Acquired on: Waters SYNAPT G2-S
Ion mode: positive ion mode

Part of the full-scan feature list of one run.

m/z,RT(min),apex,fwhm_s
236.059,20.02,4.6e2,5
763.202,20.02,4.2e2,9
983.261,20.02,8.5e2,5
1099.291,20.02,6.6e2,2
836.221,20.03,6.7e2,9
984.251,20.06,6.4e2,9
910.232,20.06,5.0e2,4
909.251,20.06,4.7e2,5
1129.275,20.06,4.3e2,3
1131.285,20.06,7.7e2,17
1025.276,20.06,6.9e2,8
337.090,20.06,3.9e2,8
1024.290,20.07,7.1e2,5
1129.307,20.07,4.8e2,5
503.039,20.08,7.4e2,11
236.055,20.08,5.7e2,4
1170.326,20.08,8.0e2,2
607.039,20.08,4.6e2,2
688.180,20.11,9.1e2,8
487.498,20.11,5.3e2,3
837.215,20.11,4.9e2,6
762.208,20.12,7.1e2,5
1025.290,20.12,4.9e2,5
609.042,20.12,4.0e2,4
1130.299,20.13,9.0e2,6
713.050,20.13,8.4e2,10
503.041,20.13,6.6e2,10
910.237,20.15,7.2e2,15
355.063,20.15,4.9e2,22
1198.061,20.15,4.9e2,14
442.044,20.22,4.7e2,2
519.974,20.22,4.2e2,35
1057.257,20.22,3.9e2,2
910.223,20.23,4.7e2,6
800.239,20.23,5.8e2,2
1099.289,20.23,4.9e2,13
751.216,20.23,4.4e2,21
836.216,20.24,7.7e2,4
1173.316,20.24,5.7e2,3
59.060,20.24,3.7e2,10
799.219,20.26,4.8e2,3
951.252,20.26,4.7e2,4
336.092,20.29,8.4e2,7
249.073,20.29,6.2e2,8
362.361,20.29,5.3e2,3
500.043,20.29,3.9e2,3
1025.274,20.29,6.3e2,2
984.247,20.30,6.0e2,3
1169.299,20.30,5.8e2,1
395.038,20.30,4.8e2,2
801.227,20.30,8.2e2,8
1099.298,20.30,6.3e2,17
1194.063,20.30,3.9e2,3
551.617,20.30,3.8e2,3
836.220,20.31,9.0e2,11
1172.313,20.31,8.1e2,27
951.260,20.31,6.5e2,18
1196.054,20.31,5.3e2,8
1132.281,20.31,5.0e2,18
236.058,20.31,7.5e2,20
658.056,20.31,4.0e2,2
552.043,20.32,5.5e2,3
713.057,20.32,5.0e2,8
349.106,20.35,3.7e2,26
1170.299,20.36,3.7e2,12
1100.291,20.36,3.9e2,14
877.238,20.41,5.5e2,11
762.196,20.42,7.5e2,8
59.060,20.42,3.7e2,4
715.042,20.43,5.1e2,10
1128.298,20.44,7.7e2,6
799.242,20.44,5.8e2,3
230.243,20.44,5.7e2,12
1057.258,20.44,4.5e2,3
258.274,20.46,5.9e2,13
1192.063,20.47,4.5e2,9
951.268,20.47,6.9e2,4
910.242,20.47,6.7e2,5
552.049,20.47,5.3e2,1
519.129,20.47,4.6e2,2
554.044,20.48,4.1e2,17
215.252,20.48,3.7e2,5
1132.280,20.52,4.3e2,5
103.019,20.52,4.0e2,5
733.983,20.52,3.7e2,4
911.234,20.53,4.3e2,4
1194.072,20.54,6.0e2,2
689.188,20.54,4.4e2,3
802.234,20.54,3.7e2,4
1133.287,20.55,3.7e2,8
1059.270,20.55,3.7e2,9
1098.307,20.55,8.2e2,1
802.227,20.55,4.2e2,3
306.302,20.55,3.9e2,4
539.148,20.56,4.5e2,3
603.053,20.56,3.7e2,33
1024.294,20.56,5.5e2,2
1173.320,20.56,4.9e2,4
552.045,20.56,4.2e2,5
1097.280,20.56,3.9e2,4
1057.285,20.58,6.0e2,10
1194.059,20.58,4.6e2,10
262.056,20.58,3.6e2,9
710.193,20.58,5.0e2,4
711.050,20.59,5.5e2,4
1129.278,20.60,8.7e2,5
762.190,20.60,4.6e2,7
662.047,20.63,3.7e2,5
495.051,20.65,6.3e2,11
519.976,20.65,6.3e2,6
877.251,20.65,4.9e2,7
1198.059,20.65,4.3e2,6
605.051,20.66,5.0e2,9
835.230,20.68,6.7e2,8
1172.323,20.69,4.4e2,4
715.048,20.71,5.0e2,3
391.045,20.72,6.9e2,5
951.263,20.72,7.1e2,10
517.978,20.72,4.5e2,4
689.184,20.72,3.9e2,10
1194.066,20.73,5.1e2,11
503.098,20.73,4.4e2,4
521.971,20.73,3.7e2,3
688.191,20.75,6.3e2,3
710.194,20.75,4.3e2,4
763.203,20.75,4.6e2,5
450.037,20.76,5.2e2,10
1128.302,20.76,4.8e2,4
660.046,20.76,4.2e2,4
662.047,20.77,4.0e2,3
552.047,20.77,3.8e2,7
710.186,20.78,4.4e2,11
393.042,20.79,7.3e2,10
1058.279,20.79,5.4e2,12
337.091,20.79,4.8e2,2
236.058,20.79,8.3e2,19
984.252,20.79,7.8e2,24
877.248,20.79,5.9e2,2
281.045,20.79,4.2e2,8
570.583,20.79,3.6e2,3
1172.315,20.80,8.8e2,9
1058.266,20.80,7.7e2,3
554.043,20.80,4.1e2,12
660.054,20.80,3.7e2,2
801.240,20.80,4.2e2,6
910.237,20.82,7.9e2,26
1132.280,20.82,4.5e2,27
762.212,20.83,6.2e2,5
503.040,20.89,8.8e2,15
1057.260,20.89,6.8e2,6
141.034,20.89,6.7e2,6
877.243,20.89,4.5e2,4
326.371,20.89,3.9e2,9
240.227,20.89,3.7e2,11
1196.071,20.89,4.4e2,6
1026.285,20.90,3.9e2,3
713.049,20.92,5.2e2,7
836.209,20.92,5.7e2,3
468.972,20.92,3.9e2,6
614.175,20.93,5.7e2,7
1099.293,20.93,5.0e2,10
285.329,20.93,4.3e2,4
539.153,20.95,4.6e2,9
715.047,20.96,5.9e2,3
551.619,20.96,5.0e2,5
802.226,20.96,4.2e2,14
429.079,20.96,3.8e2,13
660.050,20.96,3.8e2,8
605.051,20.98,5.9e2,19
952.263,20.98,3.8e2,4
1025.288,21.00,4.6e2,5
1132.292,21.02,5.5e2,4
877.245,21.03,6.7e2,6
1058.282,21.03,4.9e2,4
550.616,21.03,7.9e2,4
984.257,21.03,6.5e2,7
607.044,21.03,5.5e2,18
519.129,21.03,4.8e2,10
688.198,21.03,3.9e2,3
1169.304,21.04,6.2e2,11
521.971,21.04,5.2e2,2
951.261,21.04,6.6e2,25
614.159,21.04,3.8e2,11
1024.270,21.06,8.7e2,2
442.049,21.06,6.8e2,11
607.051,21.06,4.1e2,7
763.205,21.06,3.9e2,13
1173.315,21.07,6.4e2,9
1099.298,21.07,6.1e2,4
517.980,21.07,5.4e2,9
800.243,21.07,4.2e2,4
1131.301,21.11,4.5e2,11
1194.072,21.11,3.9e2,4
910.245,21.13,4.1e2,5
539.150,21.15,4.5e2,7
715.049,21.16,4.9e2,5
1194.057,21.16,4.0e2,4
237.054,21.16,4.0e2,28
1096.281,21.16,3.7e2,4
984.242,21.17,4.1e2,20
